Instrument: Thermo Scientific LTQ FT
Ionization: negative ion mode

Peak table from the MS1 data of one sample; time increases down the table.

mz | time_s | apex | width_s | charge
606.075 | 315 | 6.2e4 | 7 | -
549.053 | 315 | 3.0e4 | 7 | -
686.966 | 316 | 9.6e4 | 6 | -
770.928 | 316 | 3.1e4 | 5 | -
622.711 | 319 | 4.0e4 | 5 | -
706.673 | 319 | 3.1e4 | 6 | -
470.762 | 319 | 2.3e4 | 8 | -
708.671 | 319 | 2.1e4 | 6 | -
874.596 | 319 | 2.0e4 | 6 | -
638.685 | 321 | 3.9e4 | 8 | -
516.819 | 321 | 3.1e4 | 15 | -
790.636 | 321 | 2.8e4 | 6 | -
554.723 | 321 | 2.8e4 | 8 | -
722.647 | 321 | 2.7e4 | 8 | -
668.769 | 321 | 2.4e4 | 12 | -
364.870 | 322 | 8.1e4 | 15 | -
684.742 | 322 | 6.6e4 | 13 | -
686.740 | 322 | 2.6e4 | 15 | -
426.946 | 324 | 4.5e4 | 7 | -
617.756 | 324 | 2.2e4 | 11 | -
594.869 | 325 | 7.3e4 | 7 | -
259.022 | 325 | 6.2e4 | 7 | -
600.781 | 325 | 5.5e4 | 13 | -
510.907 | 325 | 5.4e4 | 7 | -
868.736 | 325 | 4.7e4 | 6 | -
784.773 | 325 | 4.5e4 | 7 | -
662.857 | 325 | 3.6e4 | 6 | -
952.698 | 325 | 3.1e4 | 7 | -
836.692 | 325 | 3.0e4 | 10 | -
342.984 | 325 | 2.7e4 | 7 | -
742.698 | 325 | 2.7e4 | 8 | -
1038.658 | 325 | 2.1e4 | 7 | -
870.735 | 325 | 2.1e4 | 6 | -
196.947 | 325 | 2.1e4 | 16 | -
708.751 | 325 | 2.0e4 | 6 | -
752.731 | 325 | 2.0e4 | 12 | -
700.716 | 327 | 2.2e5 | 11 | 1
784.678 | 327 | 1.7e5 | 11 | 1
532.793 | 327 | 1.4e5 | 13 | -
1036.564 | 327 | 7.5e4 | 10 | -
800.748 | 327 | 7.2e4 | 7 | -
678.830 | 327 | 6.9e4 | 7 | -
884.710 | 327 | 6.2e4 | 7 | -
1038.563 | 327 | 6.2e4 | 10 | -
768.704 | 327 | 6.0e4 | 13 | -
852.666 | 327 | 5.4e4 | 13 | -
750.684 | 327 | 5.2e4 | 12 | -
667.722 | 327 | 4.7e4 | 7 | -
762.792 | 327 | 4.3e4 | 5 | -
720.686 | 327 | 3.9e4 | 12 | -
886.707 | 327 | 3.9e4 | 5 | -
802.745 | 327 | 3.8e4 | 7 | -
968.671 | 327 | 3.7e4 | 7 | -
1122.525 | 327 | 3.7e4 | 8 | -
936.629 | 327 | 3.5e4 | 10 | -
826.658 | 327 | 3.3e4 | 7 | -
872.637 | 327 | 3.2e4 | 7 | -
578.894 | 327 | 3.1e4 | 6 | -
770.702 | 327 | 3.1e4 | 13 | -
854.664 | 327 | 3.0e4 | 13 | -
450.830 | 327 | 2.8e4 | 11 | -
970.668 | 327 | 2.8e4 | 5 | -
834.646 | 327 | 2.8e4 | 7 | -
793.712 | 327 | 2.6e4 | 6 | -
938.626 | 327 | 2.6e4 | 11 | -
1036.656 | 327 | 2.6e4 | 6 | -
1052.633 | 327 | 2.3e4 | 5 | -
956.601 | 327 | 2.2e4 | 8 | -
918.609 | 327 | 2.1e4 | 8 | -
1054.630 | 327 | 2.1e4 | 5 | -
717.737 | 327 | 2.1e4 | 7 | -
632.729 | 328 | 4.0e5 | 10 | 1
716.690 | 328 | 3.9e5 | 8 | 1
548.767 | 328 | 3.1e5 | 13 | 1
380.844 | 328 | 3.0e5 | 13 | 1
800.652 | 328 | 2.8e5 | 8 | 1
464.805 | 328 | 2.8e5 | 10 | 1
616.755 | 328 | 2.1e5 | 11 | -
884.613 | 328 | 2.0e5 | 8 | 1
868.640 | 328 | 1.6e5 | 10 | 1
968.576 | 328 | 1.3e5 | 7 | -
952.602 | 328 | 1.1e5 | 10 | 1
970.574 | 328 | 1.0e5 | 8 | -
448.831 | 328 | 9.8e4 | 13 | -
618.752 | 328 | 8.5e4 | 11 | -
1052.539 | 328 | 6.9e4 | 7 | -
1054.537 | 328 | 6.5e4 | 7 | -
793.664 | 328 | 6.4e4 | 8 | 1
280.908 | 328 | 6.3e4 | 18 | -
751.683 | 328 | 6.2e4 | 5 | 1
708.703 | 328 | 6.0e4 | 7 | -
709.702 | 328 | 6.0e4 | 7 | 1
298.880 | 328 | 5.9e4 | 13 | -
675.709 | 328 | 5.6e4 | 7 | -
835.645 | 328 | 5.5e4 | 5 | 1
674.710 | 328 | 4.8e4 | 10 | -
888.613 | 328 | 4.8e4 | 7 | -
624.742 | 328 | 4.3e4 | 8 | -
804.649 | 328 | 4.2e4 | 7 | -
666.723 | 328 | 4.1e4 | 8 | -
